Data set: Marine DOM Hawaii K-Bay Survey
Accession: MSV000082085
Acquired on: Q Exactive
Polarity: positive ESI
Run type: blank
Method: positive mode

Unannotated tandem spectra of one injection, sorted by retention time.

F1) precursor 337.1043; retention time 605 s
```text
  97.9079;7
  168.8362;7
  184.8884;34
  199.0086;6
  268.0291;6
  270.0424;6
  296.1489;45
  307.2754;6
  337.1045;100
```

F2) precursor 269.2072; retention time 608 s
```text
  95.0856;3
  99.0802;2
  109.1011;3
  121.1011;2
  133.1007;2
  149.1316;2
  184.8890;2
  228.2321;3
  229.1072;2
  239.2022;2
  242.2506;2
  245.1451;2
  251.2003;3
  269.2086;100
```

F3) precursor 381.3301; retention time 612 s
```text
  87.0442;12
  89.0603;1
  129.0477;15
  130.0480;1
  131.0264;1
  145.0427;20
  147.0213;1
  184.8891;1
  347.2856;2
  363.3173;6
  364.3233;2
  365.2982;4
  366.3035;1
  381.3296;100
```

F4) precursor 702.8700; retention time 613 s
```text
  89.0595;3
  90.9767;37
  128.8364;2
  158.9642;48
  184.0734;2
  226.9516;100
  227.9552;4
  294.9384;3
  362.9260;18
  363.3371;2
  430.9107;6
```

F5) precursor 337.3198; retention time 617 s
```text
  95.0853;3
  120.9609;2
  141.1077;2
  169.0293;2
  184.8886;15
  210.8602;2
  226.1082;2
  271.7017;3
  296.1502;18
  303.2336;2
  316.1385;2
  329.3181;2
  337.3209;100
```

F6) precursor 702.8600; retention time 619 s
```text
  90.9766;40
  158.9643;50
  181.8356;2
  184.0733;2
  226.9517;100
  227.9548;3
  272.6955;1
  294.9390;3
  362.9269;19
  390.2679;1
  430.9126;6
  465.6984;2
  584.5972;1
  603.8436;2
```

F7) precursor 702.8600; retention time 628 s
```text
  87.0443;1
  89.0595;2
  90.9767;40
  158.9642;53
  159.9673;1
  226.9516;100
  227.9554;5
  294.9376;7
  295.3272;1
  325.1585;1
  362.9268;22
  363.9267;1
  430.9147;5
  480.8690;1
```

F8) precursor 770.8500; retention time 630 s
```text
  85.8961;1
  88.1162;1
  90.9767;32
  158.9642;45
  226.9517;100
  227.9549;2
  282.0709;1
  294.9375;3
  362.9268;20
  430.9160;10
  544.3063;1
```

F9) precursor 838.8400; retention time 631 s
```text
  90.9768;30
  134.0093;1
  158.9641;50
  226.0393;1
  226.9516;100
  227.9560;2
  262.9755;2
  294.9401;3
  347.9287;2
  362.9267;24
  430.9138;19
  431.9168;2
  498.9007;2
  609.4805;2
```

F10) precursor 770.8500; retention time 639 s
```text
  87.0444;2
  90.9767;32
  158.9642;48
  195.0037;2
  226.9516;100
  227.9547;4
  294.9380;5
  362.9265;27
  363.9275;1
  367.8009;1
  430.9136;12
  673.2892;1
  753.2953;1
```

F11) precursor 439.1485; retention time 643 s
```text
  87.0441;38
  89.0597;2
  90.9767;4
  105.0042;1
  127.0778;1
  133.0855;2
  158.9639;2
  349.9402;1
  357.1470;16
  358.1518;2
  371.1628;100
  372.1659;32
  399.2103;1
```

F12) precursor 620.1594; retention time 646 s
```text
  184.8890;4
  221.2114;4
  227.2010;4
  241.0120;3
  273.2007;3
  575.1010;100
  576.1052;43
```

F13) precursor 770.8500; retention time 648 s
```text
  90.9767;33
  157.1227;2
  158.9642;47
  195.0025;1
  226.9517;100
  227.9552;3
  294.9387;3
  362.9265;23
  430.0026;1
  430.9139;7
  608.4595;1
```

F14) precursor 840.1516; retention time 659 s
```text
  87.0443;13
  141.0694;3
  239.8872;3
  633.9030;3
  793.2422;4
  794.3264;3
  822.9797;6
  823.1234;100
  824.1276;64
```

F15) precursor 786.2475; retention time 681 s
```text
  86.9537;5
  90.9768;37
  91.9260;7
  107.9669;12
  123.0592;5
  124.0871;11
  158.9649;45
  226.9518;100
  243.9421;31
  488.8330;7
```

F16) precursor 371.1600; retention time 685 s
```text
  82.9449;15
  90.9768;15
  91.0574;6
  91.9258;4
  95.0852;4
  107.9667;16
  121.1325;3
  167.1870;4
  316.9641;5
  371.1625;100
```

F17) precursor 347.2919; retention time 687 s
```text
  89.0596;4
  119.4268;3
  174.3267;3
  347.2926;100
```

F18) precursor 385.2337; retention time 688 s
```text
  81.0702;5
  90.9768;18
  104.0085;6
  107.9668;100
  147.0140;8
  175.9548;7
  181.9499;7
  247.3004;5
```

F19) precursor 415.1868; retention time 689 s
```text
  80.9482;7
  91.9252;4
  108.0716;3
  116.0528;100
  117.0563;5
  119.0856;76
  172.1156;84
  173.1187;17
  247.9264;4
  268.9783;14
  273.2364;4
  347.3678;3
  377.7430;3
  415.1866;62
```

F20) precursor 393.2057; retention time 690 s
```text
  80.9482;4
  89.0599;13
  90.9766;28
  107.9665;4
  116.0529;77
  117.0564;4
  151.0966;2
  158.9642;10
  172.1155;100
  173.1184;10
  195.1226;5
  204.0877;21
  226.9513;3
  393.2096;8
```

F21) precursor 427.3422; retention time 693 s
```text
  90.9767;13
  91.9276;1
  107.9666;4
  184.8885;1
  205.7651;1
  306.1501;1
  386.1810;1
  427.3445;100
```

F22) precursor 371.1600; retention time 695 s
```text
  82.9451;26
  88.9532;4
  90.9767;18
  91.0576;6
  107.9592;4
  107.9665;33
  170.1735;5
  283.2617;11
  285.0092;10
  371.1634;100
```

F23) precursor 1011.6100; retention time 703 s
```text
  87.0442;10
  90.9768;11
  91.9256;7
  158.9644;7
  165.9324;6
  168.0481;6
  219.1744;70
  220.1785;12
  226.9510;11
  267.0659;6
  400.3321;6
  953.5652;7
  1011.6163;100
```

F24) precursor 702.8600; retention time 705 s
```text
  87.0442;4
  90.9767;39
  158.9642;57
  226.9517;100
  227.9551;4
  294.9384;5
  362.9264;19
  430.9127;3
  673.2908;1
```

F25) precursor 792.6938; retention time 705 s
```text
  80.9479;1
  90.9767;2
  130.1590;2
  158.9647;2
  216.9232;3
  226.9515;5
  352.8989;1
  385.1798;1
  511.4234;21
  512.4274;8
  513.4387;21
  514.4427;7
  792.6953;100
```

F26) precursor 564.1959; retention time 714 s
```text
  90.9766;12
  107.9669;11
  113.9481;2
  158.9641;5
  281.2946;34
  282.2786;97
  299.3059;23
  309.3259;29
  310.3096;100
  327.3376;21
```

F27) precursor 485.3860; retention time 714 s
```text
  90.9769;6
  91.9276;1
  129.9875;11
  158.9634;2
  189.9841;1
  233.0215;1
  265.9636;3
  281.0274;1
  357.0460;1
  485.3824;100
```

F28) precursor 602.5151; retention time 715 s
```text
  162.9977;4
  229.1963;2
  230.9851;3
  245.8555;2
  263.9583;4
  320.2561;37
  321.2593;6
  429.4979;2
  466.9747;2
  557.5031;8
  602.5161;100
```

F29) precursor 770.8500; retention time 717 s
```text
  90.9767;32
  158.9642;38
  210.1853;5
  226.9516;100
  227.2125;1
  227.9549;4
  294.9383;4
  362.9264;23
  363.9294;2
  430.9148;12
```

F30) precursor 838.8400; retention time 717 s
```text
  87.0441;16
  90.9767;32
  124.1360;2
  155.0253;2
  158.9641;43
  214.1271;2
  226.9516;100
  227.9561;3
  273.7273;2
  294.9388;3
  362.9263;29
  430.9131;17
```

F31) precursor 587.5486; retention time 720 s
```text
  80.9478;2
  81.0312;2
  87.0442;8
  90.9768;3
  158.9644;1
  162.9980;1
  175.1328;1
  216.9231;2
  226.9517;2
  282.2786;1
  283.2617;2
  385.1769;1
  565.3813;2
  587.5489;100
```

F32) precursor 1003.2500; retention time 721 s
```text
  90.9767;7
  91.0574;25
  91.9285;6
  158.9643;8
  225.0443;8
  226.9515;30
  299.0624;10
  301.0595;10
  356.0709;7
  357.0699;11
  360.0275;9
  361.0231;8
  801.6696;8
  1003.2388;100
```

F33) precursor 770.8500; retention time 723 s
```text
  90.9767;32
  158.9642;53
  210.1853;4
  226.9516;100
  227.9544;4
  294.9376;4
  362.9265;26
  363.9320;1
  430.9141;11
  673.2897;1
```

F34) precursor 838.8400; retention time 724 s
```text
  87.0440;8
  90.9766;29
  158.9642;43
  226.9516;100
  227.9542;4
  294.9385;6
  362.9261;28
  430.9140;19
  498.8984;2
```

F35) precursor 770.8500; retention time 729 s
```text
  90.9767;36
  158.9642;51
  210.1857;6
  226.9516;100
  227.2121;1
  227.9544;4
  294.9379;4
  362.9263;21
  430.9125;8
  673.2880;1
```

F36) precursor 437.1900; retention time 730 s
```text
  80.9481;17
  87.9773;3
  89.0598;9
  90.9767;19
  104.0084;8
  107.9670;12
  147.0143;4
  158.9639;9
  182.1542;4
  216.9230;11
  233.0258;4
  239.1490;3
  396.4201;4
  437.1928;100
```

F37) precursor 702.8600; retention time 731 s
```text
  87.0441;2
  90.9767;38
  158.9642;48
  226.9516;100
  227.9550;5
  294.9387;5
  362.9265;21
  430.9136;5
```

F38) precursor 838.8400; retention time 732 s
```text
  87.0441;5
  90.9766;29
  158.9642;40
  226.9516;100
  227.9546;4
  294.9396;5
  362.9264;22
  430.9138;17
```

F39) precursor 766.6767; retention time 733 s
```text
  90.9767;9
  119.1085;1
  158.9639;9
  185.1476;1
  195.1660;1
  226.9519;14
  282.6919;1
  365.2741;2
  485.4072;47
  486.4103;16
  634.5988;2
  730.5267;2
  744.8231;5
  766.6800;100
```

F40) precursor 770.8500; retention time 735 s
```text
  90.9767;38
  158.9642;48
  226.9516;100
  227.9556;5
  294.9377;4
  362.9265;23
  363.9288;2
  430.9131;10
```

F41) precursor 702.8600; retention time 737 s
```text
  87.0441;2
  90.9767;38
  158.9641;49
  226.9516;100
  227.9554;4
  294.9376;6
  362.9265;20
  363.9304;2
  430.9135;4
```

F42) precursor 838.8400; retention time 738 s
```text
  87.0441;6
  90.9766;31
  158.9642;46
  226.9516;100
  227.9551;3
  294.9388;5
  362.9266;27
  430.9136;18
  431.9171;2
  498.9014;1
```

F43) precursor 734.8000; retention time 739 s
```text
  90.9767;45
  158.9642;60
  159.9677;2
  226.9517;100
  227.9546;2
  294.9383;7
  362.9260;12
  694.4683;2
```

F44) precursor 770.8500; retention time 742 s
```text
  90.9767;32
  158.9642;51
  226.9517;100
  227.9554;5
  294.9373;4
  362.9263;22
  430.9136;10
```

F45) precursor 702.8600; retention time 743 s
```text
  87.0443;2
  90.9767;37
  158.9642;50
  159.9673;2
  226.9516;100
  227.9552;4
  294.9375;6
  362.9266;20
  363.9301;1
  430.9131;5
  673.2938;1
```

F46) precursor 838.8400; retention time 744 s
```text
  87.0440;5
  90.9767;29
  158.9642;43
  226.9516;100
  227.9546;4
  294.9383;5
  362.9265;27
  430.9140;21
  498.9013;3
```

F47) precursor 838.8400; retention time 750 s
```text
  87.0441;4
  90.9767;28
  158.9642;46
  226.9517;100
  227.9549;5
  294.9390;5
  362.9265;26
  430.9140;21
  431.9168;2
  498.9007;2
```

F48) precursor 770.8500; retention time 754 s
```text
  90.9767;33
  158.9642;49
  226.9516;100
  227.9544;5
  294.9385;4
  362.9260;20
  430.9142;10
  431.9167;2
```

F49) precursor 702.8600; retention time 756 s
```text
  87.0441;4
  90.9767;41
  158.9642;54
  159.9672;1
  226.9516;100
  227.9557;4
  294.9385;5
  362.9265;19
  363.9296;2
  430.9143;5
```

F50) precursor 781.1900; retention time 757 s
```text
  87.0441;14
  90.9764;2
  170.0308;2
  304.9794;2
  336.2035;2
  376.3879;2
  729.8801;2
  781.1879;100
```

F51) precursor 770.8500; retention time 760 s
```text
  90.9766;35
  158.9641;52
  226.9516;100
  227.9552;5
  294.9396;3
  362.9262;22
  430.9129;10
```

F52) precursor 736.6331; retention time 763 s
```text
  90.9766;4
  107.9669;1
  158.9639;5
  226.9516;9
  243.9416;2
  362.9259;1
  430.9156;1
  455.3610;25
  456.3640;7
  457.3764;23
  458.3789;8
  736.6325;100
```

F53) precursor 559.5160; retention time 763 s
```text
  82.9447;1
  90.9766;3
  96.0220;1
  120.9642;1
  124.8781;1
  135.0029;1
  156.8406;1
  218.9202;1
  226.9504;1
  295.7171;1
  519.2587;13
  559.5170;100
```

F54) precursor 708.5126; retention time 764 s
```text
  226.9510;7
  327.0765;12
  383.1407;25
  384.1440;8
  439.2032;53
  440.2071;15
  495.2658;100
  496.2699;35
  551.3282;45
  552.3318;19
  607.3898;42
  608.3961;24
  663.4523;29
  664.4579;20
```

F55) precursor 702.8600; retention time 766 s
```text
  87.0442;6
  90.9767;39
  158.9642;49
  159.9677;1
  226.9517;100
  227.9552;4
  294.9382;4
  362.9266;19
  363.9311;1
  430.9130;5
```

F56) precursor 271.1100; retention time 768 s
```text
  90.9763;4
  114.1153;3
  127.8832;3
  135.0028;100
  136.0064;4
  148.0873;12
  149.0705;6
  162.9981;31
  184.8904;4
  189.1144;4
  225.1107;3
  230.1402;82
  231.1240;32
  254.2482;20
```

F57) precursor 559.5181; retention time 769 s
```text
  90.9769;1
  135.0029;2
  158.9645;1
  193.8953;1
  226.9522;1
  519.2612;17
  559.5176;100
```

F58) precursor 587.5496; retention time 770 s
```text
  80.9482;2
  87.0441;1
  90.9766;4
  91.9259;1
  158.9647;3
  162.9977;1
  216.9232;6
  226.9518;3
  298.9745;1
  519.2614;19
  520.2629;11
  537.0682;1
  570.5259;1
  587.5490;100
```

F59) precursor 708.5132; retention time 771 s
```text
  158.9639;8
  216.9233;13
  226.9514;17
  327.0764;7
  383.1411;23
  439.2037;53
  495.2651;100
  496.2684;34
  551.3295;48
  552.3306;16
  607.3922;52
  608.3954;19
  663.4517;32
  664.4575;20
```

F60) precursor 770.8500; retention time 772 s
```text
  90.9766;34
  158.9641;47
  226.9516;100
  227.9550;4
  294.9386;4
  362.9265;23
  430.9139;14
```

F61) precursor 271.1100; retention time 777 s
```text
  90.9769;3
  124.0866;4
  135.0028;100
  148.0862;11
  149.0704;4
  162.9979;26
  189.1133;3
  225.1097;6
  230.1400;72
  231.1234;28
  254.1390;4
  254.2458;10
```

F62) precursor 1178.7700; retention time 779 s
```text
  90.9767;22
  158.9643;41
  226.9517;100
  227.9548;3
  294.9373;3
  362.9267;24
  430.9109;19
  455.0249;2
  498.9022;5
  544.6404;2
  566.8911;4
  623.0667;3
  667.3359;3
  669.3946;3
```

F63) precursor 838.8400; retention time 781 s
```text
  87.0441;3
  90.9767;32
  158.9643;47
  226.9517;100
  227.9550;5
  294.9384;5
  362.9267;27
  363.9296;2
  430.9137;19
  431.9195;2
  498.9022;2
```

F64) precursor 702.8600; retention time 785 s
```text
  90.9767;34
  158.9641;47
  159.9677;1
  226.9516;100
  227.9549;4
  294.9382;6
  362.9264;21
  363.9304;2
  430.9136;6
  673.2881;1
```
